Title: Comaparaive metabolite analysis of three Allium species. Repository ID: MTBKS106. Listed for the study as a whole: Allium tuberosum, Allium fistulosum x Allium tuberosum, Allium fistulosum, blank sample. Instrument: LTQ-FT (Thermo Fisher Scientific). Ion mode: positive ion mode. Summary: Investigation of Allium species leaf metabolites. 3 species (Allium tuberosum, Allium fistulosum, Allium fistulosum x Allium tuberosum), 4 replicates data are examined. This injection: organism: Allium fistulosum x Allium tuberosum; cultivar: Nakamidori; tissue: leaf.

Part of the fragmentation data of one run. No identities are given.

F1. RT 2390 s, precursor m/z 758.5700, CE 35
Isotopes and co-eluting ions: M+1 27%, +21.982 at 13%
518.038=100% 740.165=44% 517.129=40% 516.106=38% 443.888=37% 429.038=25% 442.000=23% 426.993=17% 428.102=14% 442.874=11% 502.602=10% 465.557=9% 496.150=9% 735.506=8% 565.468=7% 367.941=7% 559.018=6% 412.983=6%

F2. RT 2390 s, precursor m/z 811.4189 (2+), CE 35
736.587=100% 680.068=46% 737.499=21% 1164.504=14% 666.101=14% 722.659=13% 788.588=11% 787.852=10% 1165.509=9% 680.954=9% 793.266=7% 801.790=7% 1065.518=6% 1221.568=6% 794.071=5% 727.604=4% 994.402=4% 1222.573=4%

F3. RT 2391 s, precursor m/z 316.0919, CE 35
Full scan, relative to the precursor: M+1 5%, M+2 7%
260.945=100% 307.145=31% 272.967=30% 275.090=20% 287.095=15% 212.780=14% 288.172=13% 277.099=13% 268.937=13% 308.904=12% 299.083=9% 221.173=9% 219.045=9% 292.143=8% 280.117=8% 253.194=7% 262.329=7% 271.979=7%

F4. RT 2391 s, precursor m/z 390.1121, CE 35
308.014=100% 371.423=59% 372.229=37% 343.216=26% 349.052=25% 319.306=24% 376.177=24% 366.330=22% 246.196=18% 346.241=18% 361.329=17% 380.795=16% 357.284=16% 354.394=15% 347.899=15% 321.774=14% 373.378=14% 341.243=12%

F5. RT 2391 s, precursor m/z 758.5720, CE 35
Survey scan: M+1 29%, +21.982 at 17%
518.053=100% 516.023=48% 740.106=32% 444.086=29% 502.393=24% 516.997=21% 426.886=19% 442.884=17% 441.940=17% 429.062=12% 428.028=9% 520.153=8% 413.117=8% 501.295=7% 496.375=7% 742.216=7% 613.349=6% 478.419=6%

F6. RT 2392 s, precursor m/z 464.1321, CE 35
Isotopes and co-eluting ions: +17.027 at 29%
445.936=100% 195.116=48% 209.235=41% 440.971=32% 208.119=30% 455.660=29% 194.023=19% 193.084=19% 422.024=16% 356.181=14% 421.241=14% 324.768=14% 423.036=12% 446.763=11% 332.335=11% 405.051=11% 383.305=11% 378.917=11%

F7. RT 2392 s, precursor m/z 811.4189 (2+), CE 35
736.614=100% 680.542=29% 679.807=27% 1164.510=17% 788.110=15% 666.079=15% 737.565=14% 722.685=14% 1165.602=10% 1221.512=7% 793.270=6% 1065.474=6% 801.750=5% 1066.498=4% 1222.511=4% 794.059=4% 788.993=4% 727.648=4%

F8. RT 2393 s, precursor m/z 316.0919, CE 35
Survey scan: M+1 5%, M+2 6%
261.044=100% 298.327=53% 287.147=48% 297.218=37% 280.262=30% 273.218=27% 219.252=25% 295.333=18% 306.107=18% 278.893=17% 288.136=17% 285.053=15% 249.952=15% 160.129=14% 242.013=10% 215.894=8% 203.184=8% 249.237=7%

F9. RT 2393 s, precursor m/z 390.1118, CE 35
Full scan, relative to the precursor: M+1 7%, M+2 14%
308.101=100% 372.143=62% 349.257=44% 383.843=28% 165.187=23% 375.906=22% 371.180=22% 322.008=21% 374.997=19% 164.202=17% 312.348=16% 131.967=15% 169.171=13% 344.181=12% 376.886=11% 280.055=11% 373.984=11% 348.188=10%

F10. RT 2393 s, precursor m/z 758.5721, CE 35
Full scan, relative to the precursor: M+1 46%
518.156=100% 517.202=63% 516.076=57% 740.060=41% 441.995=36% 443.960=29% 443.014=29% 427.089=21% 429.011=20% 502.401=13% 501.173=9% 553.639=8% 410.979=6% 496.398=6% 743.957=5% 471.404=5% 739.029=5% 503.045=5%

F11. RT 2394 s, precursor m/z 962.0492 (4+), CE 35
1091.700=100% 1124.763=70% 879.234=46% 916.985=42% 1003.729=40% 1118.644=35% 846.113=26% 1037.463=20% 1162.573=18% 1085.954=18% 817.303=17% 473.037=16% 572.046=15% 1209.369=14% 836.105=12% 1268.913=10% 1092.764=10% 1308.352=10%

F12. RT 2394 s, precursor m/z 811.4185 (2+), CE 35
736.562=100% 679.903=31% 680.634=26% 737.548=20% 788.119=17% 1164.498=14% 722.569=12% 666.079=11% 1165.476=11% 793.195=9% 1221.603=7% 1065.480=6% 801.673=6% 789.147=5% 1222.707=5% 994.467=4% 1066.495=4%

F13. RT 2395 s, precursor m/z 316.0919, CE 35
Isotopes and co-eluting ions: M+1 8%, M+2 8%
298.209=100% 261.040=61% 273.070=26% 281.191=25% 280.203=18% 274.926=16% 232.240=14% 287.815=11% 277.154=10% 203.213=10% 302.035=10% 133.091=9% 207.080=9% 234.080=7% 271.959=7% 262.793=7% 173.996=7% 161.095=7%

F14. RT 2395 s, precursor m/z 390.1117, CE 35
307.906=100% 348.822=63% 371.290=62% 372.378=30% 325.393=22% 322.019=21% 361.704=19% 165.029=18% 132.160=17% 334.091=16% 354.052=15% 366.930=15% 358.216=14% 375.124=14% 346.084=14% 319.124=14% 376.064=14% 164.131=13%

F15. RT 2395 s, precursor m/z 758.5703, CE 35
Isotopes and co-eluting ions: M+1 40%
518.076=100% 516.040=40% 443.966=40% 516.904=39% 739.984=32% 441.989=28% 443.236=23% 429.065=22% 427.935=11% 426.989=11% 478.434=10% 726.254=9% 496.254=8% 502.408=7% 503.098=6% 701.016=6% 675.874=6% 609.560=4%

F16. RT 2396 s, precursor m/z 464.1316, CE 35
454.821=100% 195.138=88% 446.479=81% 418.054=71% 445.379=68% 423.146=62% 404.301=55% 448.972=50% 441.105=49% 209.052=43% 405.248=43% 211.066=40% 307.846=39% 436.708=35% 339.185=30% 448.171=29% 322.821=28% 349.993=28%

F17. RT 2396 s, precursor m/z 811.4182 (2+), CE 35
736.588=100% 679.809=26% 680.414=25% 788.099=16% 737.471=16% 1164.530=14% 1165.529=11% 722.735=11% 681.065=9% 789.061=7% 666.467=7% 1066.458=6% 665.827=6% 793.174=6% 794.178=6% 1222.637=6% 1065.469=6% 1221.615=5%

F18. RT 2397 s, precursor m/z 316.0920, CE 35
261.028=100% 273.070=65% 307.316=51% 298.336=33% 288.112=29% 269.028=28% 271.970=28% 301.220=23% 245.971=21% 176.225=21% 204.055=19% 278.929=19% 259.244=17% 255.272=17% 288.739=15% 274.229=15% 309.096=13% 300.287=11%

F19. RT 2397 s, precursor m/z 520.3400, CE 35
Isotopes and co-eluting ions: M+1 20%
502.308=100% 184.105=36% 282.192=4% 281.144=4% 504.031=4%

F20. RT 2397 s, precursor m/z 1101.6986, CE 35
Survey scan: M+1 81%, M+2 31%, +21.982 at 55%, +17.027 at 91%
665.243=100% 666.324=78% 1084.663=35% 647.259=34% 485.395=22% 1083.624=21% 648.424=19% 1044.427=18% 486.437=17% 607.255=14% 1043.437=12% 339.118=11% 892.473=9% 971.489=8% 504.184=7% 608.328=6% 891.559=6% 893.495=5%

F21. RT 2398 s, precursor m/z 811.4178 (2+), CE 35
736.339=100% 737.098=93% 680.137=85% 1164.524=29% 788.091=28% 722.633=18% 666.096=17% 681.056=15% 1165.547=15% 793.171=14% 801.663=12% 1221.546=11% 1065.471=11% 994.473=9% 727.716=9% 1222.646=9% 794.058=7% 1066.522=7%

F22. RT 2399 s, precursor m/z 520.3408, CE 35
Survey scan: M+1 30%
502.336=100% 184.119=32% 503.865=5% 282.071=4%

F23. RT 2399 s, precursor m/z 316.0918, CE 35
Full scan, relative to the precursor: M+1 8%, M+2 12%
260.928=100% 273.027=57% 301.007=52% 212.206=38% 274.832=34% 255.197=28% 231.243=22% 278.977=20% 270.146=19% 314.207=18% 250.054=17% 287.300=15% 252.138=14% 218.982=14% 293.760=13% 296.808=12% 279.854=11% 232.227=9%

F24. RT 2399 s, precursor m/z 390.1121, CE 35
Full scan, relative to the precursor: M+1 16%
349.182=100% 307.929=50% 372.301=42% 366.922=38% 371.399=28% 374.904=17% 322.110=14% 164.136=14% 377.981=13% 165.153=12% 380.917=8% 345.682=8% 267.172=7% 288.810=7% 291.216=7% 298.250=6% 358.952=6% 364.675=6%

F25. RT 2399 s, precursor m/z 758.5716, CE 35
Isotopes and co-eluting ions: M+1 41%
518.073=100% 517.144=47% 515.977=40% 740.124=33% 443.991=32% 503.147=23% 441.772=21% 442.913=19% 502.424=17% 496.434=12% 645.993=11% 395.002=9% 586.343=9% 428.832=9% 461.746=7% 427.028=7% 700.483=6% 617.618=5%

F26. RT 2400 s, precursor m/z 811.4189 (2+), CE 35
736.579=100% 680.048=46% 737.501=20% 1164.516=15% 788.131=14% 722.647=13% 1165.594=10% 681.012=9% 793.050=7% 666.549=7% 1065.562=6% 801.683=6% 1221.506=6% 665.805=6% 1222.545=5% 794.156=5% 994.438=5% 1066.545=4%

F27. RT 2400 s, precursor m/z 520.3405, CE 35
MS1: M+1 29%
502.326=100% 184.169=32% 503.801=4%

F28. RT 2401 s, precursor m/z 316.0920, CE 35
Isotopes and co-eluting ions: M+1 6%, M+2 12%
260.946=100% 273.009=33% 307.378=23% 301.244=19% 251.289=15% 272.070=14% 274.206=13% 279.100=12% 262.018=12% 271.147=11% 288.161=10% 257.851=9% 280.108=9% 221.154=7% 192.161=7% 292.713=6% 94.918=6% 145.154=6%

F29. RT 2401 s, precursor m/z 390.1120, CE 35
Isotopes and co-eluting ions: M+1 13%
349.173=100% 307.975=38% 367.143=27% 372.333=14% 375.014=9% 343.276=7% 346.218=7% 344.222=7% 321.916=6% 335.068=6% 319.106=5% 331.260=5% 333.027=5% 164.149=5% 368.273=4% 250.850=4% 371.309=4% 359.156=3%

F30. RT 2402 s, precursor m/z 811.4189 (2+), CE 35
737.030=100% 736.284=99% 679.758=47% 680.425=39% 788.081=34% 1164.554=28% 666.066=20% 722.639=19% 1165.542=17% 1065.461=14% 681.120=14% 793.554=13% 801.668=13% 788.983=10% 1221.542=10% 1222.560=8% 728.072=7% 1066.510=7%

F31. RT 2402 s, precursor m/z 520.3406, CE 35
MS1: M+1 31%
502.340=100% 184.189=32% 282.237=3% 504.107=3%

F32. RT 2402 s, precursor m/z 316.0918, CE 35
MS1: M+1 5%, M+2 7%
260.893=100% 279.178=24% 280.318=21% 308.213=19% 288.233=15% 187.181=10% 134.909=10% 242.190=9% 294.279=8% 299.113=7% 178.193=7% 161.935=7% 290.919=6% 275.179=6% 256.268=5% 307.362=5% 270.300=5% 136.103=5%

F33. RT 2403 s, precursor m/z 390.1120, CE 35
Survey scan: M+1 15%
349.234=100% 307.931=60% 372.243=28% 361.749=26% 366.896=22% 375.200=16% 376.276=15% 322.123=13% 353.792=12% 325.300=11% 251.891=10% 319.242=9% 165.043=8% 352.705=7% 381.996=7% 344.334=7% 333.991=6% 164.075=5%

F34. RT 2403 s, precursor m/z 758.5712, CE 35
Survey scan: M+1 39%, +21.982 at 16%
518.095=100% 516.093=43% 740.026=41% 517.137=35% 442.078=32% 444.001=19% 502.373=16% 443.339=11% 720.138=11% 427.085=11% 478.438=9% 428.962=8% 586.332=7% 352.971=7% 621.928=7% 543.616=5% 327.201=5% 367.939=5%

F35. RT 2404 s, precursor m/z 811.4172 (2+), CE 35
737.087=100% 736.298=89% 679.889=44% 680.541=41% 788.207=27% 1164.501=26% 666.109=20% 722.687=19% 1165.516=15% 793.537=11% 1065.484=9% 1221.527=9% 801.722=8% 1222.612=8% 1066.544=7% 789.010=6% 728.204=6% 994.463=6%

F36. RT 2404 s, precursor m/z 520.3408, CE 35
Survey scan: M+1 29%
502.310=100% 184.129=32% 282.148=5% 503.983=4%

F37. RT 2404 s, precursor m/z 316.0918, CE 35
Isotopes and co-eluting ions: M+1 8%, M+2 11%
260.885=100% 298.029=84% 273.059=46% 279.313=27% 241.168=16% 229.113=15% 275.040=14% 188.788=13% 255.017=12% 250.254=11% 204.260=11% 302.252=10% 175.148=9% 167.021=9% 307.846=8% 242.187=8% 223.089=8% 308.827=7%

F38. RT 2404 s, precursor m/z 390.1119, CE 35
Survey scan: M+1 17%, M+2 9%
349.184=100% 308.010=47% 371.435=21% 372.327=16% 375.135=14% 366.791=13% 345.929=11% 262.920=9% 380.454=8% 137.087=8% 164.125=8% 344.386=8% 376.178=8% 381.295=6% 382.066=6% 363.211=5% 362.372=5% 325.175=4%

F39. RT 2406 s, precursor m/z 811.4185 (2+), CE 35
736.597=100% 680.054=48% 737.480=20% 1164.578=17% 722.614=12% 787.817=11% 788.571=10% 1165.606=10% 680.987=9% 666.458=8% 665.777=8% 793.156=8% 727.969=7% 1065.420=7% 1221.521=7% 1222.606=4% 1066.475=4% 1166.531=4%

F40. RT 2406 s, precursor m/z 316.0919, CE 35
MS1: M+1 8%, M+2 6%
261.023=100% 273.104=49% 298.222=48% 274.938=39% 307.024=26% 297.259=22% 270.095=12% 279.104=10% 272.065=10% 177.149=10% 250.927=9% 308.221=8% 267.169=6% 287.234=6% 271.216=6% 245.230=5% 314.076=5% 262.869=5%

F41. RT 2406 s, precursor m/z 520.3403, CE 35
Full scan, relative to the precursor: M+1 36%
502.363=100% 184.109=32% 503.975=6% 281.059=5% 282.149=5%

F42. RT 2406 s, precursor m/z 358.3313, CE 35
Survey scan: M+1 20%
300.279=100% 340.189=37% 102.067=26% 268.992=4%

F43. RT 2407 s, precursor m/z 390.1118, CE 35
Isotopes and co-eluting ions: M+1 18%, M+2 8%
307.981=100% 349.241=67% 372.316=52% 297.988=34% 321.709=33% 371.223=18% 366.851=18% 137.101=14% 320.351=14% 344.310=12% 358.244=12% 296.916=11% 362.196=11% 279.224=10% 334.295=9% 284.076=8% 149.104=7% 267.004=6%

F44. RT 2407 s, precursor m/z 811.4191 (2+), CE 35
736.578=100% 680.115=48% 788.156=20% 1164.547=16% 722.588=13% 737.533=13% 666.035=11% 1165.555=9% 681.061=8% 1065.460=8% 793.280=7% 1221.590=6% 801.853=5% 994.424=4% 727.632=4% 1066.472=4% 1222.558=4% 789.212=3%

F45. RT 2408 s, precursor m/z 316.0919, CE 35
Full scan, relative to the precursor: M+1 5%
261.090=100% 298.073=93% 272.892=38% 307.993=34% 274.944=33% 280.006=29% 250.158=26% 288.018=25% 308.961=22% 241.211=17% 274.271=17% 284.333=16% 227.229=15% 252.279=14% 106.061=13% 290.825=12% 260.102=11% 224.176=11%

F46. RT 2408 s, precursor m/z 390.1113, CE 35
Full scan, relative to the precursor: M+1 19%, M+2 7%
307.889=100% 349.049=59% 372.273=59% 371.218=46% 381.317=41% 165.030=36% 361.981=26% 367.054=25% 344.132=25% 164.126=24% 375.854=21% 319.212=20% 380.456=19% 375.000=17% 354.140=17% 289.242=16% 341.129=12% 359.879=11%

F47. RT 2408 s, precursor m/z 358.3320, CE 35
300.266=100% 340.302=55% 282.286=37% 102.125=32% 322.366=7% 270.107=5% 269.041=4%

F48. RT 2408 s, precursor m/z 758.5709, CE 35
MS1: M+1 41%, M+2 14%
518.131=100% 739.909=51% 441.935=43% 515.866=37% 517.194=29% 443.328=25% 444.056=25% 427.045=21% 502.098=17% 496.286=17% 478.399=11% 429.229=11% 645.969=8% 397.094=8% 617.566=7% 501.114=7% 428.148=6% 703.564=5%

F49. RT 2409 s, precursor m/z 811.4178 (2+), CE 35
736.578=100% 680.115=45% 1164.495=18% 737.509=18% 722.683=14% 788.601=12% 787.845=11% 1165.513=9% 681.011=9% 665.821=8% 1221.553=7% 793.174=7% 1065.468=7% 666.555=7% 802.107=5% 1222.519=5% 727.698=5% 794.050=4%

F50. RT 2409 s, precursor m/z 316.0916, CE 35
298.238=100% 280.275=65% 261.156=61% 279.310=54% 272.963=52% 288.197=49% 294.973=35% 274.935=33% 133.158=24% 199.932=17% 216.987=16% 249.232=16% 289.014=16% 301.162=15% 269.060=12% 259.184=12% 251.256=11% 123.002=11%

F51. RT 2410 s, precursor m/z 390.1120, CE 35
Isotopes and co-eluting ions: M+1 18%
308.048=100% 349.211=69% 371.091=43% 372.120=41% 164.094=38% 165.189=36% 380.775=36% 376.078=33% 373.097=32% 375.089=29% 362.145=26% 366.349=23% 319.132=21% 251.213=21% 361.448=16% 348.134=15% 333.120=15% 321.975=13%

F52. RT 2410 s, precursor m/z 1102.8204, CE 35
666.263=100% 665.304=58% 1084.508=44% 1044.510=28% 486.228=24% 648.329=18% 647.314=17% 892.411=15% 485.242=15% 608.447=14% 487.275=9% 339.242=9% 893.366=8% 989.586=6% 1083.873=6% 504.093=6% 607.414=6% 632.420=5%

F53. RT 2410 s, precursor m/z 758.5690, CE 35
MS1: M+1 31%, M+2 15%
517.989=100% 516.008=54% 739.926=51% 517.073=48% 427.051=32% 443.921=29% 441.978=25% 502.333=22% 442.702=19% 429.156=15% 645.810=13% 737.106=12% 496.494=12% 501.067=11% 695.352=10% 617.508=9% 610.092=8% 746.870=8%

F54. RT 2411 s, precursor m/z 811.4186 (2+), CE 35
736.589=100% 679.858=25% 680.635=25% 788.147=16% 1164.515=15% 737.561=14% 722.627=11% 666.089=9% 1165.504=9% 1065.459=7% 793.181=6% 1221.589=5% 1222.565=5% 794.094=4% 801.948=4% 723.524=3% 1066.567=3% 994.464=3%

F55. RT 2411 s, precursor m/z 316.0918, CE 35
260.927=100% 273.170=92% 298.252=84% 284.217=41% 280.132=35% 308.106=31% 287.916=29% 236.963=25% 278.857=24% 252.282=20% 301.246=20% 207.203=20% 283.317=19% 297.069=19% 295.289=18% 133.986=17% 241.215=16% 212.121=15%

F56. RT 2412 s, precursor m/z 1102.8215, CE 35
666.251=100% 665.245=80% 1084.532=41% 648.391=30% 1044.423=26% 486.397=26% 647.376=20% 485.206=16% 892.014=11% 607.245=9% 971.392=9% 893.546=7% 1074.728=7% 514.425=6% 339.244=6% 515.226=6% 608.499=6% 391.219=5%

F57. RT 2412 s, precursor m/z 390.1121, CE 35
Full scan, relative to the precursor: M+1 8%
307.946=100% 371.346=53% 349.211=36% 163.911=28% 375.245=24% 372.430=23% 319.186=19% 165.039=18% 330.374=15% 381.285=13% 376.191=13% 322.238=13% 153.075=13% 373.939=13% 361.016=12% 299.755=11% 163.009=10% 341.069=10%

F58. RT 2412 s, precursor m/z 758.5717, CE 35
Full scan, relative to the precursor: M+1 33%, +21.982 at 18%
518.052=100% 516.008=49% 517.341=41% 740.122=32% 444.048=25% 443.050=23% 426.959=19% 429.024=18% 442.134=15% 502.242=11% 645.992=9% 496.322=8% 553.455=7% 503.158=6% 396.749=5% 544.579=5% 427.897=4% 650.654=4%

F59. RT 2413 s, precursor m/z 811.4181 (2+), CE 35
736.581=100% 680.055=42% 737.491=17% 1164.523=16% 788.574=10% 1165.582=10% 680.996=10% 787.846=9% 665.850=8% 723.096=8% 793.217=7% 1221.562=7% 666.663=6% 722.343=6% 1065.546=6% 801.799=5% 727.983=5% 1222.597=4%

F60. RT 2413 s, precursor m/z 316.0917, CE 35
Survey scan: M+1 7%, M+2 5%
261.063=100% 297.702=92% 274.908=91% 298.355=71% 288.142=56% 307.301=40% 308.033=31% 273.071=31% 272.337=21% 270.271=20% 278.876=20% 258.218=19% 300.171=19% 256.837=19% 280.097=19% 255.180=19% 158.138=18% 267.242=17%

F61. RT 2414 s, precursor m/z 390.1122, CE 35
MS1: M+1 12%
307.958=100% 372.111=37% 368.978=19% 367.977=18% 164.207=17% 348.999=15% 371.154=15% 375.041=15% 362.168=14% 299.821=11% 376.683=9% 364.403=9% 165.041=9% 341.231=9% 344.302=8% 279.174=7% 331.873=6% 380.912=5%

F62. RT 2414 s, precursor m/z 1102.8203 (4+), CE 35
666.302=100% 665.246=84% 1084.784=64% 1044.519=31% 648.358=30% 486.190=27% 647.230=25% 485.215=15% 1084.150=14% 892.469=14% 608.344=11% 971.551=9% 633.381=9% 989.432=9% 487.300=8% 893.451=8% 391.382=8% 339.098=6%

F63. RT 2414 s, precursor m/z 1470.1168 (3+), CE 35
1426.362=100% 1434.694=18% 932.201=16% 844.402=13% 1691.992=11% 1989.946=9% 965.998=7%

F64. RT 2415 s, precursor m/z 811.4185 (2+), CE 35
736.564=100% 680.070=47% 737.471=16% 1164.551=15% 722.588=13% 1165.537=10% 680.984=10% 788.429=9% 787.823=8% 793.153=7% 1065.499=7% 666.523=7% 665.783=6% 1221.578=6% 1066.515=5% 802.004=4% 789.128=4% 1222.539=3%

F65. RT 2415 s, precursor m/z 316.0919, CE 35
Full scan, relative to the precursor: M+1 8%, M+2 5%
298.354=100% 260.894=72% 274.127=44% 297.089=44% 212.206=43% 280.282=31% 273.087=31% 302.301=26% 308.094=25% 301.080=24% 272.091=18% 307.119=18% 288.157=17% 132.873=15% 226.942=14% 295.040=12% 269.175=12% 200.924=12%

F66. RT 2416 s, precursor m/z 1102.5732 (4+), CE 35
666.326=100% 665.307=84% 1084.643=43% 648.367=39% 1044.471=33% 486.229=30% 485.148=15% 647.384=13% 892.566=12% 971.736=8% 391.356=8% 860.312=8% 607.185=7% 598.424=7% 608.285=7% 989.026=7% 1043.711=6% 357.289=6%

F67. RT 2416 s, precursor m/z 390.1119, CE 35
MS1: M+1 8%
308.084=100% 372.227=77% 322.023=48% 344.000=20% 341.242=20% 361.937=18% 297.883=17% 381.087=16% 282.075=16% 264.892=15% 319.274=14% 164.127=12% 284.060=11% 360.150=11% 367.363=9% 373.291=9% 138.123=9% 257.972=8%

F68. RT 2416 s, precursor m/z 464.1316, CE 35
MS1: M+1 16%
445.423=100% 446.307=57% 195.106=56% 431.930=49% 422.923=43% 449.123=40% 209.135=36% 383.232=35% 419.204=33% 208.224=31% 422.126=29% 265.940=25% 353.417=25% 194.120=21% 436.985=21% 393.245=19% 294.915=19% 417.945=19%

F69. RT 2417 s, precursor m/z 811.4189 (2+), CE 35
736.603=100% 680.091=44% 788.100=17% 1164.551=15% 737.570=13% 666.132=13% 722.648=11% 1165.540=9% 680.991=9% 1065.515=7% 793.412=6% 1221.554=6% 801.998=5% 789.096=4% 1222.612=4% 994.454=4% 794.228=3%

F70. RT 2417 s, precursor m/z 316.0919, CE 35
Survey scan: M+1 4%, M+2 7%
261.022=100% 273.145=57% 299.221=31% 280.149=24% 288.271=23% 286.184=22% 301.125=21% 250.084=21% 298.324=19% 272.196=18% 274.961=16% 189.137=16% 200.089=14% 307.821=13% 283.129=11% 177.062=10% 274.295=10% 221.004=9%

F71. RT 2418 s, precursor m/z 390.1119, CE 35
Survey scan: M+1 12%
307.925=100% 381.035=44% 321.706=36% 371.333=32% 341.225=31% 372.273=30% 349.142=27% 353.214=25% 379.954=17% 319.337=16% 317.165=15% 376.076=14% 164.160=12% 166.121=10% 326.134=10% 344.123=10% 165.102=10% 276.162=9%

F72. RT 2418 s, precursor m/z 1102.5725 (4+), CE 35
666.314=100% 665.277=71% 1084.589=43% 1044.461=23% 648.390=21% 486.219=14% 485.297=11% 647.240=10% 971.434=7% 892.360=7% 339.254=6% 893.371=5% 607.332=5% 487.228=5% 599.480=5% 989.523=4% 891.727=4% 608.292=4%

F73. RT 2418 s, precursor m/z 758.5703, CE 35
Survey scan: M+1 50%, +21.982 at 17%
518.112=100% 443.938=48% 516.031=41% 517.229=31% 740.034=27% 441.948=23% 443.027=15% 578.142=13% 429.085=11% 412.046=9% 502.502=9% 503.171=8% 426.936=7% 412.919=5% 445.131=5% 748.892=5% 744.437=4% 741.635=4%

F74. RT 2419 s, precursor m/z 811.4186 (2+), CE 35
736.555=100% 679.897=29% 680.556=28% 737.462=17% 1164.559=16% 788.073=16% 722.673=15% 666.111=12% 1165.539=9% 793.147=7% 1221.611=6% 1065.457=6% 801.717=6% 789.049=4% 1222.664=4% 793.843=4% 681.468=4% 727.675=4%
